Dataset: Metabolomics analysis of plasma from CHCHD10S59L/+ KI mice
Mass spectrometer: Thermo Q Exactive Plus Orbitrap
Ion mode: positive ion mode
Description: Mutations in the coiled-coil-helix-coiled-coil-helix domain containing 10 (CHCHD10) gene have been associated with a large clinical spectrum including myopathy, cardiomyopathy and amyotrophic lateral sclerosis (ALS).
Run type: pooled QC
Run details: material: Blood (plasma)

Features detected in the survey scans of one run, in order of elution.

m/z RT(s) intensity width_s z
592.348 580 1.5e6 3 1
665.419 580 1.1e6 3 2
416.186 580 1.1e6 2 -
535.356 580 8.2e5 3 2
241.079 580 7.6e5 3 -
731.962 580 5.7e5 3 2
861.567 580 5.5e5 2 2
654.430 580 2.4e6 5 -
495.329 580 9.0e5 6 -
218.063 581 1.1e6 3 -
482.326 581 7.6e5 4 -
303.193 581 6.6e5 3 -
132.118 581 5.6e5 5 -
568.362 581 5.4e5 5 1
806.468 581 5.3e5 3 1
504.347 581 5.2e5 1 1
534.347 581 9.4e5 5 -
112.007 581 7.7e5 8 -
123.041 581 6.6e5 8 -
599.883 581 6.3e5 3 -
132.061 582 1.1e6 2 -
129.021 582 6.8e5 6 -
84.045 582 7.8e5 2 -
534.851 582 7.1e5 4 -
152.036 582 2.5e6 7 1
169.046 582 2.2e6 6 1
83.061 582 8.8e5 5 -
242.000 582 8.4e5 4 1
203.007 582 6.6e5 5 -
591.335 582 7.3e5 5 -
265.016 582 6.6e5 5 1
111.010 583 7.6e5 7 -
105.075 583 1.3e6 4 -
153.033 583 2.9e6 8 -
533.341 583 1.7e6 4 2
88.076 583 1.1e6 6 1
58.066 583 6.3e5 4 -
279.102 583 5.8e5 3 -
116.071 584 3.0e6 13 -
590.332 584 1.8e6 4 -
497.160 584 1.5e6 5 -
95.061 584 8.2e5 5 -
86.061 584 5.5e5 4 -
192.062 584 2.1e6 6 1
525.365 584 8.0e5 1 -
72.082 584 5.0e5 4 -
287.111 585 1.8e6 4 -
532.835 585 7.3e5 4 -
345.702 585 6.1e5 3 -
101.072 585 1.1e6 2 -
319.151 585 8.1e5 5 -
156.102 585 7.0e5 5 -
538.424 585 6.3e5 6 1
548.312 585 6.7e5 3 1
532.335 586 1.2e6 3 -
651.411 586 1.5e6 4 1
588.316 586 6.8e5 7 1
102.056 586 5.3e5 3 -
104.108 587 3.0e6 2 -
345.195 587 6.6e5 3 -
344.694 588 8.8e5 5 -
532.327 588 6.4e5 3 -
185.033 588 2.0e6 5 -
151.048 588 1.2e6 5 -
152.032 588 8.3e5 3 -
509.345 588 7.4e5 6 -
523.856 588 5.8e5 3 -
536.301 588 5.0e5 3 -
531.326 588 1.7e6 4 2
316.118 588 8.1e5 6 -
688.381 588 1.1e6 4 1
468.310 588 7.6e5 5 -
60.045 588 5.7e5 2 -
566.311 588 5.1e5 6 -
502.329 589 8.5e5 4 -
131.047 589 7.4e5 5 -
317.113 589 7.7e5 6 -
720.330 589 6.5e5 3 -
508.342 589 2.7e6 5 -
778.994 589 1.0e6 3 2
461.185 589 6.8e5 4 -
337.098 589 5.7e5 5 -
520.025 589 4.9e5 4 -
519.827 589 2.5e6 5 1
106.087 589 1.5e6 20 -
230.096 589 1.2e6 5 -
143.082 590 3.1e6 2 -
347.066 590 2.6e6 5 -
242.023 590 2.1e6 7 -
102.056 590 1.3e6 5 -
767.995 590 1.0e6 4 -
245.994 590 5.0e5 3 -
219.006 590 4.9e5 5 -
628.413 590 6.0e5 7 -
535.803 590 4.9e5 3 -
148.074 590 2.2e6 6 -
125.000 590 1.3e6 6 -
210.073 590 9.5e5 7 -
496.624 590 7.0e5 3 -
219.134 590 1.1e6 4 -
247.002 590 7.6e5 6 -
316.224 591 1.1e6 5 -
479.332 591 8.9e5 5 -
766.994 591 1.7e6 4 2
333.195 591 1.2e6 5 -
348.669 591 9.3e5 3 -
207.106 591 5.8e5 16 -
768.495 591 5.6e5 4 -
417.215 591 5.1e5 3 -
664.380 591 2.2e6 6 1
627.411 591 2.0e6 7 -
217.049 591 8.0e5 6 -
289.679 591 5.6e5 5 -
420.287 591 5.4e5 6 -
523.300 592 1.5e6 5 -
696.330 592 1.2e6 6 1
496.052 592 1.2e6 5 1
332.693 592 3.0e6 4 1
596.266 592 9.9e5 4 -
432.688 592 5.9e5 3 2
416.713 592 6.4e5 4 -
112.007 592 5.1e5 2 -
536.296 592 1.1e6 7 -
770.968 592 8.8e5 3 2
591.351 592 7.3e5 2 2
564.316 593 2.8e6 4 1
496.636 593 1.2e6 4 -
523.801 593 1.1e6 5 2
130.066 593 6.2e5 2 -
318.192 593 4.9e5 5 -
478.329 593 2.1e6 5 -
137.046 593 5.9e5 6 -
289.177 594 9.3e5 5 -
192.062 594 1.3e6 13 -
102.092 595 9.4e5 4 -
506.317 595 7.3e5 2 2
187.144 595 6.0e5 7 -
279.171 595 1.9e6 3 1
568.326 595 4.9e5 8 1
116.071 596 3.2e6 10 -
533.285 596 7.7e5 3 -
510.393 596 2.3e6 4 1
582.305 596 7.3e5 5 1
516.307 596 3.1e6 3 1
532.281 596 2.2e6 3 -
200.092 597 1.9e6 5 1
319.151 597 1.2e6 2 1
160.134 597 6.7e5 10 -
180.102 597 5.3e5 5 1
159.113 597 1.4e6 5 -
72.082 597 5.9e5 4 -
287.111 598 2.4e6 4 1
161.092 598 7.6e5 4 1
74.097 598 7.2e5 6 -
104.108 599 2.1e6 7 -
584.336 599 1.3e6 5 -
248.150 599 2.7e6 5 1
189.124 599 1.1e6 9 -
152.071 599 6.5e5 5 -
482.830 600 5.4e5 8 -
508.377 600 3.4e6 5 1
141.066 600 9.6e5 10 -
74.097 601 9.9e5 9 -
316.224 601 1.8e6 5 1
113.964 602 1.1e6 18 -
500.840 602 8.0e5 8 1
146.981 602 8.0e5 12 -
88.076 602 1.4e6 11 1
234.098 603 2.0e6 14 1
540.367 603 1.3e6 5 -
252.108 603 7.1e5 12 -
58.066 603 6.9e5 1 -
103.040 603 5.4e5 1 -
534.321 603 2.0e6 6 1
162.057 603 7.3e5 1 -
708.448 603 6.6e5 3 -
170.118 603 9.2e5 3 -
523.856 603 8.9e5 7 -
144.982 604 1.7e6 12 -
162.165 604 7.4e5 2 -
84.045 604 7.1e5 4 -
110.009 604 2.2e6 1 -
245.161 604 5.3e5 3 -
176.165 604 1.9e6 5 -
325.188 604 5.9e5 5 1
127.051 604 8.1e5 4 -
243.027 604 5.0e5 6 -
138.055 605 2.9e6 1 -
416.112 605 1.1e6 5 -
59.073 605 2.1e6 2 -
560.337 605 1.4e6 6 1
184.095 606 2.3e6 2 -
85.029 606 1.1e6 3 -
60.081 606 1.1e6 5 -
200.069 606 7.6e5 4 -
103.040 606 3.4e6 5 -
162.382 606 8.3e5 5 -
59.073 607 3.0e6 2 -
131.090 607 6.1e5 13 -
302.208 607 5.0e5 2 -
